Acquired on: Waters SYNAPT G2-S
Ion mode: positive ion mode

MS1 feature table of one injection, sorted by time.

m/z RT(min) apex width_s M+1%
123.044 2.36 4.2e3 6 -
163.039 2.36 3.9e3 4 -
450.139 2.36 2.8e3 3 -
162.092 2.36 2.1e3 4 -
146.060 2.36 2.1e3 6 -
205.097 2.36 1.7e3 5 -
121.065 2.36 1.3e3 5 -
251.138 2.36 1.1e3 4 -
107.050 2.36 9.4e2 4 -
283.061 2.36 5.9e2 4 -
349.122 2.36 5.1e2 5 -
215.142 2.36 3.9e2 7 -
162.055 2.37 2.5e3 5 -
231.080 2.37 2.4e3 3 -
399.164 2.37 9.7e2 5 -
211.131 2.37 7.0e2 4 -
281.099 2.37 5.4e2 7 -
397.165 2.39 4.5e3 3 -
371.131 2.39 1.7e3 6 -
384.074 2.39 1.6e3 4 -
196.095 2.39 1.5e3 3 -
383.173 2.39 1.1e3 6 -
225.124 2.39 9.5e2 5 -
396.168 2.39 9.1e2 6 -
331.139 2.39 7.2e2 13 -
325.162 2.39 4.2e2 16 -
265.103 2.39 3.7e2 12 -
180.139 2.41 7.4e3 5 -
111.081 2.41 6.4e3 5 -
109.102 2.41 5.8e3 8 -
151.112 2.41 3.5e3 5 -
123.117 2.41 3.2e3 5 -
170.082 2.41 3.2e3 5 -
425.177 2.41 2.4e3 6 -
158.082 2.41 2.0e3 7 -
168.102 2.41 1.5e3 5 -
230.078 2.41 1.1e3 5 -
359.167 2.41 9.4e2 5 -
424.161 2.41 8.6e2 7 -
223.132 2.41 8.3e2 8 -
124.076 2.41 8.2e2 9 -
112.076 2.41 7.9e2 6 -
442.173 2.41 7.9e2 7 -
343.136 2.41 7.3e2 7 -
297.167 2.41 7.1e2 5 -
311.147 2.41 6.2e2 38 -
348.184 2.41 5.8e2 6 -
254.139 2.41 5.2e2 6 -
113.987 2.41 4.9e2 12 -
443.179 2.41 4.4e2 4 -
175.149 2.43 5.9e3 5 -
133.102 2.43 3.4e3 5 -
135.045 2.43 2.7e3 6 -
427.194 2.43 2.0e3 5 28
233.154 2.43 1.5e3 4 -
284.092 2.43 1.3e3 6 -
193.159 2.43 1.2e3 10 -
177.128 2.43 1.0e3 7 -
214.143 2.43 1.0e3 4 -
251.164 2.43 9.2e2 7 -
328.176 2.43 8.4e2 12 -
207.064 2.43 7.8e2 8 -
195.138 2.43 5.8e2 7 -
211.170 2.43 5.6e2 11 -
337.165 2.43 4.1e2 22 -
469.074 2.45 5.3e3 4 -
149.097 2.45 4.1e3 8 -
270.170 2.45 4.0e3 5 -
252.160 2.45 2.6e3 6 -
329.154 2.45 1.2e3 7 -
178.123 2.45 1.0e3 6 -
309.181 2.45 7.1e2 8 -
239.090 2.45 6.6e2 10 -
246.111 2.45 5.5e2 6 -
224.128 2.47 4.8e3 6 12
255.065 2.47 4.8e3 6 19
182.129 2.47 4.5e3 4 -
127.112 2.47 3.5e3 5 -
264.121 2.47 3.4e3 5 -
426.176 2.47 2.7e3 5 27
408.164 2.47 8.6e2 4 -
238.144 2.47 7.5e2 10 -
120.081 2.47 6.8e2 8 -
280.097 2.47 5.2e2 34 -
241.105 2.49 2.5e3 5 -
401.182 2.49 1.2e3 5 -
330.228 2.49 9.7e2 6 -
327.144 2.49 8.1e2 4 -
169.086 2.49 4.9e2 6 -
281.118 2.49 4.7e2 6 -
263.088 2.49 3.8e2 4 -
369.152 2.51 3.0e3 4 -
304.121 2.51 1.5e3 6 -
322.132 2.51 1.2e3 11 -
163.076 2.51 8.5e2 7 -
327.106 2.51 7.0e2 4 -
344.114 2.51 6.3e2 7 -
224.092 2.51 6.2e2 8 -
355.173 2.51 5.2e2 10 -
188.108 2.51 5.0e2 12 -
190.123 2.52 6.3e3 12 17
181.086 2.52 2.0e3 4 -
223.096 2.52 1.4e3 4 -
243.122 2.52 6.3e2 6 -
246.075 2.52 4.9e2 10 -
205.087 2.52 3.6e2 17 -
471.090 2.54 6.9e3 5 -
196.095 2.54 5.6e3 4 9
157.123 2.54 2.8e3 5 -
148.040 2.54 2.5e3 6 -
156.066 2.54 2.5e3 4 -
212.060 2.54 2.3e3 4 -
166.123 2.54 2.2e3 5 -
139.112 2.54 1.5e3 6 -
197.115 2.54 1.4e3 7 -
287.091 2.54 1.3e3 4 -
155.107 2.54 1.3e3 5 -
313.158 2.54 1.1e3 7 -
324.192 2.54 1.0e3 6 -
272.092 2.54 1.0e3 7 -
431.096 2.54 8.1e2 4 -
184.133 2.54 6.4e2 4 -
153.019 2.54 6.2e2 6 -
157.066 2.54 6.0e2 9 -
100.084 2.54 5.6e2 5 -
323.196 2.54 4.3e2 5 -
120.046 2.54 4.2e2 8 -
242.139 2.56 3.9e3 4 -
220.097 2.56 3.6e3 4 -
174.092 2.56 2.6e3 11 -
385.146 2.56 2.5e3 8 24
107.049 2.56 2.1e3 5 -
178.087 2.56 2.0e3 13 -
315.143 2.56 1.9e3 4 -
192.102 2.56 1.3e3 5 -
259.097 2.56 1.3e3 6 26
179.034 2.56 1.2e3 4 -
201.113 2.56 1.1e3 11 -
307.164 2.56 1.0e3 3 -
151.039 2.56 9.6e2 6 -
123.045 2.56 8.2e2 5 -
149.060 2.56 6.1e2 8 -
337.213 2.57 1.7e3 4 -
214.144 2.57 1.2e3 7 -
280.120 2.57 9.1e2 3 -
231.103 2.57 6.0e2 7 -
372.238 2.57 5.3e2 5 -
452.154 2.57 5.0e2 5 -
225.128 2.57 4.5e2 6 -
150.092 2.59 2.0e3 9 -
180.138 2.59 1.7e3 3 -
248.126 2.59 1.4e3 3 -
191.070 2.59 1.2e3 4 -
225.111 2.59 1.1e3 4 -
208.133 2.59 8.6e2 4 -
158.082 2.59 8.3e2 6 -
325.177 2.59 7.6e2 12 -
170.081 2.59 6.7e2 6 -
120.081 2.59 6.1e2 7 -
202.123 2.61 3.6e3 4 -
302.142 2.61 1.3e3 3 -
285.116 2.61 1.1e3 3 -
248.089 2.61 8.8e2 3 -
162.056 2.61 6.4e2 4 -
218.118 2.61 5.9e2 7 -
286.109 2.61 5.4e2 5 -
247.134 2.61 5.3e2 16 -
173.082 2.61 5.2e2 10 -
233.093 2.63 3.2e3 3 -
186.092 2.63 1.7e3 4 -
246.113 2.63 1.6e3 3 -
410.180 2.63 1.5e3 5 -
195.113 2.63 1.0e3 4 -
246.133 2.63 7.5e2 5 -
217.107 2.63 4.4e2 14 -
172.078 2.63 4.0e2 10 -
188.071 2.64 7.1e3 4 13
160.076 2.64 4.4e3 4 -
371.131 2.64 3.9e3 4 -
130.066 2.64 2.9e3 5 -
118.065 2.64 2.4e3 5 -
173.117 2.64 2.2e3 6 -
491.805 2.64 2.2e3 4 67
146.061 2.64 2.0e3 4 -
132.081 2.64 1.1e3 13 -
130.050 2.64 1.1e3 8 -
300.088 2.64 8.8e2 8 -
283.100 2.64 7.5e2 4 -
265.156 2.64 6.6e2 21 -
232.100 2.64 6.1e2 11 -
347.169 2.64 5.0e2 8 -
292.157 2.64 4.9e2 5 -
250.144 2.64 4.8e2 8 -
413.178 2.64 4.0e2 10 -
266.137 2.66 5.8e3 4 -
244.154 2.66 5.0e3 5 12
123.117 2.66 4.2e3 4 -
169.123 2.66 2.6e3 3 -
151.112 2.66 1.9e3 6 -
221.129 2.66 1.8e3 3 -
